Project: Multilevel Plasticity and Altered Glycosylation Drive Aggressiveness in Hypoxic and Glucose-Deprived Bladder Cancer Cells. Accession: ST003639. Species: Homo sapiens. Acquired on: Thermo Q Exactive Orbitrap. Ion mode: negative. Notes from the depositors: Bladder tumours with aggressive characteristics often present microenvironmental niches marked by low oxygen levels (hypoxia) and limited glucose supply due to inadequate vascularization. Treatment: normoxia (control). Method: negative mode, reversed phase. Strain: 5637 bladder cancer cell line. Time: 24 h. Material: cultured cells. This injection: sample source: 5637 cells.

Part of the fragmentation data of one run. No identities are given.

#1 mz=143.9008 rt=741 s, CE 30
79.9562(100.0), 143.9010(3.6)

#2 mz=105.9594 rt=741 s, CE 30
105.9595(100.0), 65.0132(7.8), 53.5515(1.2), 50.1381(1.1)

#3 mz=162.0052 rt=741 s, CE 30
115.9198(100.0), 118.0151(44.7), 66.0085(28.0), 61.9871(9.3), 116.9199(6.9), 118.9917(3.5)

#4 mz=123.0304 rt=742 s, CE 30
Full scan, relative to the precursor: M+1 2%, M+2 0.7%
96.0193(100.0), 79.9561(21.0), 94.9796(14.7), 65.9972(5.7), 64.9504(3.3)

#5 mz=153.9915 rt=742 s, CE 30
127.0253(100.0), 87.9993(81.9), 85.0032(66.9), 153.9915(64.7), 96.9590(11.1), 66.0086(10.2)

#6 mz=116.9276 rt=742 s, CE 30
116.9277(100.0), 99.9248(23.9), 66.0085(13.2), 90.0087(2.2), 100.9249(2.1)

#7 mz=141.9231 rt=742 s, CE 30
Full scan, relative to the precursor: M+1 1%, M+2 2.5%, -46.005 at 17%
99.9248(100.0), 109.9330(14.0), 141.9233(7.4), 100.9249(7.0)

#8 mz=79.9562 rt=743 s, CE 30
79.9562(100.0)

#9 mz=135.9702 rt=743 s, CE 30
109.9411(100.0), 135.9703(94.6), 65.0134(27.5), 66.0086(21.8), 93.0195(21.6), 80.9640(18.8), 87.9993(13.0), 65.9970(8.1), 105.9594(4.6), 99.9247(3.9), 100.9246(3.1)

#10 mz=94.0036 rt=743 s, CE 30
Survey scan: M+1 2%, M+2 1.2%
94.0037(100.0), 66.0083(48.9), 79.9560(26.0), 65.9972(12.4), 86.9085(11.3), 75.8732(10.9)

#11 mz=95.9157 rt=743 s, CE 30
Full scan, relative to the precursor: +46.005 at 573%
95.9157(100.0), 79.9562(4.1)

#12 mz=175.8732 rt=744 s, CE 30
95.9157(100.0), 79.9564(3.4)

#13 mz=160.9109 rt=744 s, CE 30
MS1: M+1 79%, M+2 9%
115.9199(100.0), 160.9110(73.2), 118.0152(31.3), 66.0086(25.9), 117.9177(13.4), 125.8987(13.4), 90.0088(11.3), 116.9198(10.5), 134.0465(8.0), 123.9015(7.5), 116.9277(6.2)

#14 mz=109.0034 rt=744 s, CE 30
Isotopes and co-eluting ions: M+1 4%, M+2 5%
109.0037(100.0), 81.9923(88.9), 99.9249(59.5), 65.0134(57.7)

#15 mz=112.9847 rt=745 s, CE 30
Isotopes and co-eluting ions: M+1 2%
68.9945(100.0), 95.9512(8.5), 112.9846(3.5), 79.9563(3.1)

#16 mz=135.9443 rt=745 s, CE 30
109.9411(100.0), 135.9445(32.0), 66.0086(19.3), 65.0133(19.3), 80.9640(16.2), 93.0196(14.5), 87.9993(9.8), 99.9247(3.5), 65.9972(3.4), 109.0508(3.1)

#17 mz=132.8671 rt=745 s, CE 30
132.8671(100.0), 68.9946(73.8), 115.9198(57.9), 112.9845(21.2), 90.0085(5.9), 106.0034(3.1), 77.0135(3.1), 121.0925(2.9), 87.0903(2.7)

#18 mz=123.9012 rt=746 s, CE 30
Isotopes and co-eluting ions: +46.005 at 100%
123.9013(100.0), 96.0192(32.1), 96.9589(24.8), 79.9561(9.7), 65.9973(9.5), 94.9798(9.0), 106.9803(5.0), 63.0326(3.0)

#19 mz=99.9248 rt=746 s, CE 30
99.9248(100.0), 92.2160(1.1), 69.9352(1.1), 80.1071(1.1), 59.6871(1.0)

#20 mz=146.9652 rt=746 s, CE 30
61.9871(100.0), 57.9745(5.5)

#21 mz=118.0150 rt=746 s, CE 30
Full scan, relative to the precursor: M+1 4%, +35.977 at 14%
66.0086(100.0), 118.0151(66.3), 100.9249(7.6)

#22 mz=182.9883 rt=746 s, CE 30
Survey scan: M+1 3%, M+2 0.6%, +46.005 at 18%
112.9847(100.0), 68.9946(62.6)

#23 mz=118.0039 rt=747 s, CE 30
66.0086(100.0), 118.0039(18.6), 100.9250(8.0)

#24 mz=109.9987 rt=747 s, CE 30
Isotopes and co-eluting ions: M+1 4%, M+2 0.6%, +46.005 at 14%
109.9986(100.0), 99.9249(6.3), 66.0084(2.8), 80.9642(1.9), 74.8800(1.5), 65.0035(1.3), 73.9969(1.3), 53.0791(1.2)

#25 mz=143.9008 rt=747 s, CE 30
79.9562(100.0), 143.9009(3.4)

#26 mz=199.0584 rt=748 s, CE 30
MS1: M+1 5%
61.9872(100.0)

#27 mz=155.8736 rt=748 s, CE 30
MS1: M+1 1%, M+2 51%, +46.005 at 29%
57.9745(100.0), 155.8737(85.4), 80.9641(38.6), 85.0032(27.5), 77.0055(16.7), 93.0005(10.5), 108.9896(9.2), 113.9252(5.0), 96.9590(4.3), 79.9562(4.2), 66.0086(3.7)

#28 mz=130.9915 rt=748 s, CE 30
61.9872(100.0), 115.9197(4.1)

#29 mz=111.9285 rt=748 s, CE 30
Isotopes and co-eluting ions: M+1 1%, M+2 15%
68.9946(100.0), 79.9562(55.2), 63.9613(10.3), 111.9286(8.6), 95.9512(6.9)

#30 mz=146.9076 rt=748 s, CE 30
61.9872(100.0), 57.9745(4.8), 146.9079(3.6)

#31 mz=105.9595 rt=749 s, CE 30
105.9595(100.0), 65.0133(3.7), 61.9871(1.5)

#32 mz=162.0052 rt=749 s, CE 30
115.9199(100.0), 118.0151(57.1), 66.0086(35.2), 61.9871(10.5), 116.9199(8.5), 118.9918(4.8)

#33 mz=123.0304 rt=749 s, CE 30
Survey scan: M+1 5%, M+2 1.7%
96.0193(100.0), 79.9563(18.4), 94.9801(5.6), 65.9973(5.0)

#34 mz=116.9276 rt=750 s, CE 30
116.9276(100.0), 99.9248(25.8), 66.0086(14.2), 100.9248(2.6), 90.0086(2.6)

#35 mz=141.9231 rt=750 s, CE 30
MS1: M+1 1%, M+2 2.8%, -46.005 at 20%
99.9248(100.0), 109.9330(12.5), 141.9231(7.0), 100.9250(5.3)

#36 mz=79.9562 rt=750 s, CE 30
79.9562(100.0)

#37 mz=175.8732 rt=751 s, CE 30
95.9157(100.0), 79.9562(3.8)

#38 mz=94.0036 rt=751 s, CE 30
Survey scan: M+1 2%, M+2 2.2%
94.0038(100.0), 79.9561(21.7), 65.9971(20.7), 67.0007(18.6), 66.0084(11.6), 60.0163(8.4)

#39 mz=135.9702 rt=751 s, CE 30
109.9411(100.0), 135.9702(32.2), 93.0196(7.8), 80.9640(7.3), 65.0133(7.3), 66.0085(6.8), 87.9993(4.5), 65.9972(3.4)

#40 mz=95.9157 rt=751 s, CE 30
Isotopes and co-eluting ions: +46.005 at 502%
95.9157(100.0), 79.9559(3.7)

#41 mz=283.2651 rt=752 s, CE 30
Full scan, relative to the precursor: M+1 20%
283.2652(100.0), 165.0537(1.0)

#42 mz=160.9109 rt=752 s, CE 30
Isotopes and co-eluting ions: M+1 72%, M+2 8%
115.9199(100.0), 160.9110(78.3), 118.0150(34.4), 66.0086(27.4), 125.8992(9.4), 90.0087(9.1), 116.9198(7.7), 116.9276(7.5), 117.9180(6.4), 123.9011(5.8), 134.0464(5.2)

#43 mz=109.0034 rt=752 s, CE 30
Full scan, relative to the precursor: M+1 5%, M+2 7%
66.0086(100.0), 109.0036(88.7), 65.0133(80.3), 81.9922(77.8), 67.0916(57.3), 53.0183(48.5)

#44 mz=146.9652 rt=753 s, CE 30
61.9871(100.0), 57.9745(5.0)

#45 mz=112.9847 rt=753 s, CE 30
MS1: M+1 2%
68.9945(100.0), 95.9513(6.6), 112.9846(3.1)

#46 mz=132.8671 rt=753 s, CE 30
132.8671(100.0), 68.9945(63.9), 115.9198(48.9), 112.9846(16.0), 90.0089(11.0), 106.0037(8.8), 65.9973(3.7), 115.0022(3.6), 106.0400(3.3), 77.0132(2.9), 71.0127(2.8), 116.9204(2.6), 93.0489(2.1), 65.0131(2.0)

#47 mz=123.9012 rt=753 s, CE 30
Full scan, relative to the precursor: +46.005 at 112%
123.9013(100.0), 96.0192(26.6), 96.9591(20.0), 94.9799(12.2), 79.9562(7.7), 65.9973(4.5), 77.1110(2.8)

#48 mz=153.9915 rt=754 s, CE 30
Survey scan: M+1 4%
87.9994(100.0), 127.0252(80.3), 153.9918(73.3), 85.0032(51.7), 96.9589(16.6), 66.0085(7.1), 103.9939(4.7), 112.9361(4.3), 80.9641(4.2), 68.9946(3.5), 87.0381(3.5)

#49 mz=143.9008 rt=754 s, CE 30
79.9562(100.0), 143.9008(3.6)

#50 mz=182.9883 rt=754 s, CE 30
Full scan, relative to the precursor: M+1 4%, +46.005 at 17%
112.9847(100.0), 68.9946(57.6)

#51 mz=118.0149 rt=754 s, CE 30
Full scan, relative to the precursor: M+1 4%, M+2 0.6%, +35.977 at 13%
66.0086(100.0), 118.0150(69.5), 100.9251(6.1)

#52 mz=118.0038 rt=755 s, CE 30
66.0085(100.0), 118.0039(16.1), 100.9250(9.1)

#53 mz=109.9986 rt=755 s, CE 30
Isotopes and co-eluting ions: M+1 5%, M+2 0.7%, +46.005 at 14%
109.9987(100.0), 99.9248(6.9), 66.0086(3.0), 65.9973(1.7), 59.0133(1.4)

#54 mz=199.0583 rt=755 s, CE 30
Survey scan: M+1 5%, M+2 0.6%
61.9871(100.0), 118.0037(3.0)

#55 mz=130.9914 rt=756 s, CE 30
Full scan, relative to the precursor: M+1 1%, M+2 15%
61.9871(100.0), 115.9197(4.7)

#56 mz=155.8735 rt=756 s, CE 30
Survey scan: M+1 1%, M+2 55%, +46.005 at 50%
57.9745(100.0), 155.8736(93.2), 80.9641(43.5), 85.0032(32.6), 77.0055(17.4), 108.9896(16.1), 113.9252(12.6), 96.9591(12.4), 93.0006(5.1), 79.9561(4.5), 66.0083(3.5), 102.0086(3.2)

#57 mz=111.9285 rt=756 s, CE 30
68.9946(100.0), 79.9562(58.0), 63.9612(13.6), 111.9286(10.8), 95.9513(8.0)

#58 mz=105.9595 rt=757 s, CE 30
105.9595(100.0), 65.0134(5.8), 97.1163(1.5), 86.9090(1.4)

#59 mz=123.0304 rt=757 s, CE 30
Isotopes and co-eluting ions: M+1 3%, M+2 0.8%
96.0192(100.0), 79.9560(22.5), 94.9798(10.0), 65.9973(8.1), 64.0056(5.1), 123.0289(5.0)

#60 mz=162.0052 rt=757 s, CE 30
115.9198(100.0), 118.0151(62.5), 66.0086(43.7), 61.9872(11.3), 116.9200(8.6), 118.9919(5.9), 125.8990(4.1)

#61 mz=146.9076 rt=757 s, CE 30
61.9871(100.0), 57.9745(6.5), 146.9076(4.2)

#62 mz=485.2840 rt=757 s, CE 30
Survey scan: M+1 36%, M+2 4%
485.2836(100.0), 79.9562(24.2), 143.9007(6.7), 479.3022(6.3), 138.1175(5.2), 165.0598(5.1), 100.0808(4.7)

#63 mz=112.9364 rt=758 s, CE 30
68.9945(100.0), 95.9512(8.3), 112.9363(3.3)

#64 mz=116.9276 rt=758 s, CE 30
116.9277(100.0), 99.9248(26.2), 66.0086(13.7), 100.9249(2.8), 90.0087(2.6)

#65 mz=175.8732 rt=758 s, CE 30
95.9157(100.0), 79.9561(3.9)

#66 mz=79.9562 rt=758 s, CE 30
79.9562(100.0)

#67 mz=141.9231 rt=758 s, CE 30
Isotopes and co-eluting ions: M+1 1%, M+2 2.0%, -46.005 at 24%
99.9248(100.0), 109.9330(10.1), 141.9233(6.8), 100.9250(5.8)

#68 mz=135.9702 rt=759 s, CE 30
109.9411(100.0), 135.9703(24.2), 65.0133(5.5), 66.0085(5.5), 80.9641(5.4), 87.9990(4.0), 93.0197(3.7)

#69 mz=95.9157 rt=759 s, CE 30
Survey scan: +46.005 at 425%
95.9157(100.0), 79.9562(3.6)

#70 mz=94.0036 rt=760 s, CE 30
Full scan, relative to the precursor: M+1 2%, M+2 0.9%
94.0038(100.0), 79.9563(60.6), 66.0085(51.8), 65.9971(18.8), 67.0004(14.0)

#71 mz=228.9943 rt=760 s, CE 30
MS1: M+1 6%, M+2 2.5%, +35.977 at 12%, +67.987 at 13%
112.9848(100.0), 165.0627(26.4), 146.9047(23.3), 68.9947(22.4), 50.9736(11.0), 51.0283(10.4)

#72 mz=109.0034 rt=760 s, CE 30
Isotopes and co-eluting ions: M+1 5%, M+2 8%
109.0034(100.0), 66.0084(48.7), 81.9925(47.9), 65.0131(39.8), 99.9248(38.1), 61.9000(20.3)

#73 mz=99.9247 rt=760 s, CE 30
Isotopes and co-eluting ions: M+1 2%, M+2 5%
99.9248(100.0), 75.2912(1.3), 62.4200(1.3), 95.8295(1.2), 66.7046(1.0)

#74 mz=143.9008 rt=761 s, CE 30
79.9562(100.0)

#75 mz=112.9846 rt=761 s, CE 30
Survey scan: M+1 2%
68.9946(100.0), 95.9513(11.2)

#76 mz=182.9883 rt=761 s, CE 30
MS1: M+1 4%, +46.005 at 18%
112.9847(100.0), 68.9946(57.9)

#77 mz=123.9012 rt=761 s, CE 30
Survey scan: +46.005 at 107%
123.9012(100.0), 96.0193(29.9), 96.9592(25.0), 94.9798(17.8), 79.9561(12.0), 65.9973(6.5), 96.9885(2.8), 61.8996(2.7)

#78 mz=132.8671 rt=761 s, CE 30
132.8671(100.0), 68.9946(75.9), 115.9197(49.1), 112.9846(26.8), 106.0037(6.0), 115.0024(3.0), 108.8508(2.6), 90.0089(2.6), 63.9070(2.3)

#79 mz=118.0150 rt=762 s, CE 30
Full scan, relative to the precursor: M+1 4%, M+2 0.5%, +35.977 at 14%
66.0086(100.0), 118.0150(76.7), 100.9249(5.8)

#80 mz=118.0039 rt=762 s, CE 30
66.0086(100.0), 118.0039(16.0), 100.9249(8.3)

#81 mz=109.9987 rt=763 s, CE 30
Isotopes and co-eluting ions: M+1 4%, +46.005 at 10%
109.9986(100.0), 99.9246(9.8), 65.9973(2.5), 66.0084(2.3), 101.9339(1.9), 55.0676(1.6), 59.9432(1.6)

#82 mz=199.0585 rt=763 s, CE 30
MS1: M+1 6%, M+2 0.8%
61.9871(100.0)

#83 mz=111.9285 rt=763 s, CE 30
68.9946(100.0), 79.9562(65.4), 63.9612(13.1), 111.9285(12.4), 95.9512(11.4)

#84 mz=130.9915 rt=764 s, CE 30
61.9871(100.0)

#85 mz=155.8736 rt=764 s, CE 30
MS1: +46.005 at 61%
57.9745(100.0), 155.8738(89.9), 80.9641(43.1), 85.0033(38.1), 77.0055(25.2), 113.9253(12.9), 79.9562(7.6), 96.9593(6.4), 66.0085(5.8), 108.9898(5.3), 93.0005(4.5)

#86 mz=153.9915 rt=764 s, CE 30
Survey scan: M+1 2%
87.9993(100.0), 127.0253(80.2), 153.9917(77.6), 85.0032(48.4), 66.0085(7.7), 103.9946(7.3), 96.9591(5.7), 80.9642(5.1), 96.9263(3.7), 112.9367(3.6), 74.0431(3.4)

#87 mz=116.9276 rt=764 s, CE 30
116.9276(100.0), 99.9248(24.9), 66.0085(12.8), 90.0086(2.5), 100.9251(2.2)

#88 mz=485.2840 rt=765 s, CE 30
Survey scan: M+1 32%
485.2848(100.0), 79.9562(19.6), 143.9012(4.7), 432.0826(4.5), 298.7268(4.1), 341.3851(3.9), 165.0617(3.7), 165.0396(3.2), 53.9216(2.6), 65.0612(2.5), 59.9436(2.4)

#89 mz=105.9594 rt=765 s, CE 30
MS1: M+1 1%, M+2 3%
105.9595(100.0), 65.0132(4.0), 87.0424(1.7), 64.9461(1.7), 64.8855(1.4), 50.9742(1.3)

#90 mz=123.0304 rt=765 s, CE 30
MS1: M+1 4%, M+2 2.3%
96.0192(100.0), 79.9563(23.9), 94.9796(8.9), 65.9972(7.3)

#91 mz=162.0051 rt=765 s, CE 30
115.9199(100.0), 118.0151(55.0), 66.0086(41.5), 61.9872(9.2), 116.9197(7.8), 118.9920(5.0)
